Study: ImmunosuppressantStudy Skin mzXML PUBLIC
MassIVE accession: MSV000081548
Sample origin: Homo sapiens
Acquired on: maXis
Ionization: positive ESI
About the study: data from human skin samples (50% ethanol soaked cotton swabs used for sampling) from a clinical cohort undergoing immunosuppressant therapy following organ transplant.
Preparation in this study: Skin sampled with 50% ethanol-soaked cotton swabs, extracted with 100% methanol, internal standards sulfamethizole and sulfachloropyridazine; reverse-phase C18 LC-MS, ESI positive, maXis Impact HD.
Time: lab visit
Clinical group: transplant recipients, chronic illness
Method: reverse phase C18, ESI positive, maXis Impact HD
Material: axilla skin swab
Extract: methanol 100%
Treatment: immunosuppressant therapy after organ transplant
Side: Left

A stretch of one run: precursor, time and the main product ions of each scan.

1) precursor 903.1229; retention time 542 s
175.132 8
313.199 9
389.253 11
447.288 8
505.333 13
563.381 13
621.417 8
679.450 14
737.497 14
738.500 8
795.540 7
853.583 11
900.656 8
903.125 100

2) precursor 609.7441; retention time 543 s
115.075 8
170.030 8
270.137 7
284.173 8
313.203 10
389.253 13
409.267 9
447.293 15
467.308 10
496.345 8
516.339 7
545.379 9
554.374 7
609.746 100

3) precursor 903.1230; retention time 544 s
117.091 10
118.093 9
170.033 9
233.177 10
255.158 9
447.291 11
448.289 11
505.335 22
621.414 9
622.427 9
679.455 8
737.486 11
795.544 20
903.123 100

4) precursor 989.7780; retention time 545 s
70.049 3
101.071 3
169.032 4
175.018 3
236.992 4
255.163 4
278.176 4
279.177 3
349.806 4
376.901 3
447.338 4
476.694 3
645.022 4
989.783 100

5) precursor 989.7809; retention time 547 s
89.057 3
133.082 2
183.186 2
184.888 3
254.296 4
273.213 2
311.339 4
312.327 2
380.078 2
493.235 2
585.478 2
596.788 2
689.644 2
989.781 100

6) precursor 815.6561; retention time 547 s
115.075 4
117.088 4
175.135 4
234.186 4
245.039 5
259.091 4
295.895 6
300.788 4
409.286 5
612.906 4
615.517 4
813.589 4
813.638 14
815.657 100

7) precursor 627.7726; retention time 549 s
117.091 74
175.133 74
198.123 66
317.869 71
332.213 67
355.067 69
365.186 75
389.251 77
429.281 79
447.298 100
487.326 67
507.288 74
563.373 87
611.911 69

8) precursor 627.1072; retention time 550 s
175.135 70
186.124 53
233.171 49
313.200 65
342.220 60
342.728 48
371.237 71
389.245 48
400.265 59
447.291 56
487.332 59
563.149 51
624.024 100
625.309 50

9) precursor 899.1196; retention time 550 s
87.044 65
117.095 23
145.087 38
157.124 21
175.132 37
203.130 100
233.175 36
255.158 31
261.172 43
313.200 20
341.194 23
344.770 19
823.527 17
899.111 29

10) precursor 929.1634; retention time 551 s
99.079 27
117.091 87
175.133 73
177.137 28
233.176 100
251.127 28
255.161 39
389.252 49
418.292 30
563.377 46
621.416 32
679.462 39
737.500 33
738.501 29

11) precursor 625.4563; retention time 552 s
117.093 17
175.130 8
311.942 8
313.192 16
389.250 11
393.968 10
455.983 9
505.337 17
540.007 18
563.376 12
583.379 8
622.028 100
622.422 10
623.032 37

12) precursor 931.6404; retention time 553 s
157.123 22
233.174 17
332.217 12
389.249 13
447.286 17
505.335 16
563.375 16
621.417 17
622.421 14
679.465 16
737.498 14
795.542 22
853.578 20
931.642 100

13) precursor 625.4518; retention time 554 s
371.238 14
389.252 8
390.252 9
447.292 11
475.992 8
477.989 9
496.325 8
505.336 10
540.005 19
558.019 8
563.370 13
621.419 11
622.029 100
623.032 22

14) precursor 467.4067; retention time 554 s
104.008 4
159.012 2
179.051 3
200.865 3
205.047 2
209.082 3
243.284 2
293.143 2
295.089 2
337.158 3
439.998 2
451.501 3
465.393 8
467.408 100

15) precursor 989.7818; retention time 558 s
176.140 1
197.231 1
253.290 1
311.326 1
312.333 1
369.372 1
370.381 1
628.096 1
985.821 1
986.831 1
989.782 100

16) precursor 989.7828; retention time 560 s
111.117 1
117.093 1
127.148 1
253.285 1
254.292 1
311.331 1
312.338 1
369.373 1
370.374 1
371.376 1
427.422 1
985.837 1
986.833 1
989.782 100

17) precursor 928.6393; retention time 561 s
87.045 100
88.048 30
117.089 48
145.089 41
175.133 35
203.126 79
261.168 56
279.180 30
417.244 31
475.288 31
649.410 34
926.163 64
926.700 30
928.639 62

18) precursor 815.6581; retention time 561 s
815.659 100

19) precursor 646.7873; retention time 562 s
117.090 47
175.134 42
233.175 34
237.084 32
255.159 37
313.199 100
331.214 42
409.269 36
438.293 44
467.313 34
496.316 35
612.423 36
621.419 37
626.136 33

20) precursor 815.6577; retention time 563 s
815.658 100

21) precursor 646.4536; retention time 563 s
117.092 72
175.135 44
233.168 47
234.180 32
237.105 46
253.928 34
313.198 47
389.252 100
390.250 39
447.292 62
467.306 46
505.333 44
563.360 62
621.415 86

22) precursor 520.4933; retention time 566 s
97.104 58
111.120 100
117.092 55
154.052 55
155.173 76
159.860 62
177.087 55
195.970 84
235.978 55
251.291 55
369.371 75
504.511 56
517.332 71
517.367 95

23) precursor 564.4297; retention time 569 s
83.063 6
137.056 6
152.002 6
162.964 8
280.268 6
282.002 6
282.282 23
283.283 10
300.958 6
309.320 9
310.313 7
561.320 14
562.326 11
564.425 100

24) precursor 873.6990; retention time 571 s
97.047 3
111.001 3
116.081 3
170.033 3
238.115 3
283.261 3
327.221 3
424.235 3
582.851 4
764.556 4
803.559 4
870.752 3
871.693 15
873.701 100

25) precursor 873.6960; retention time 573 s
113.135 2
128.157 2
157.121 2
273.187 2
312.334 3
363.146 2
371.243 2
426.325 2
588.789 2
653.426 2
860.914 2
870.341 3
871.681 3
873.698 100

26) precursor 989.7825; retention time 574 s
87.045 12
97.104 6
117.092 7
175.136 8
186.122 7
203.125 7
233.174 9
234.181 6
561.364 8
563.369 6
795.534 10
986.177 8
987.187 10
989.782 100

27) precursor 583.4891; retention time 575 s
104.012 3
109.085 2
123.037 3
139.094 3
147.056 3
176.071 2
237.109 4
256.935 2
263.956 3
388.306 2
393.227 3
513.438 3
581.470 17
583.490 100

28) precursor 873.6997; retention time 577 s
117.089 1
197.229 1
254.294 1
312.333 1
873.700 100

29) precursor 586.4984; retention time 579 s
583.491 100
584.494 79
586.500 3

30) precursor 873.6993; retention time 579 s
873.700 100

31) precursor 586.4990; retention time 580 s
583.491 100
584.494 73
586.499 4

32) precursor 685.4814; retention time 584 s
87.041 69
117.091 100
175.135 35
233.176 74
313.197 39
359.200 50
389.247 35
447.296 58
476.291 39
487.317 43
505.336 57
515.335 34
554.382 47
679.451 37

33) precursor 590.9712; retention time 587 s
85.101 51
117.093 52
184.877 58
195.971 100
197.230 65
230.111 58
263.111 48
267.086 51
282.253 52
333.141 49
431.292 49
553.452 49
588.553 100
589.360 62

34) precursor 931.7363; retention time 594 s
175.136 6
203.125 7
211.056 6
226.954 11
276.035 6
313.933 6
353.900 6
370.369 7
385.881 6
512.992 6
611.660 6
917.403 7
929.731 9
931.741 100

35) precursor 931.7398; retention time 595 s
123.048 5
137.055 4
305.145 6
369.374 3
473.981 6
495.902 6
537.412 4
548.831 4
557.276 5
900.364 5
922.240 5
929.723 13
930.011 4
931.742 100

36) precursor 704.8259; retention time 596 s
90.977 49
115.074 66
175.133 100
255.125 39
291.218 39
295.897 46
317.874 43
351.224 41
399.225 47
423.279 40
443.358 50
534.322 42
649.403 41
690.122 39

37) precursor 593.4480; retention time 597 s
85.105 4
184.885 4
193.985 3
218.934 4
252.883 4
265.114 4
331.212 3
331.333 3
368.952 8
407.206 4
468.443 3
563.390 3
565.485 4
593.451 100

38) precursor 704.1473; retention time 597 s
90.974 10
116.079 10
158.964 24
203.126 10
226.952 100
265.856 11
313.211 11
322.944 10
331.946 16
362.924 15
430.917 11
453.863 10
670.971 10
690.467 12
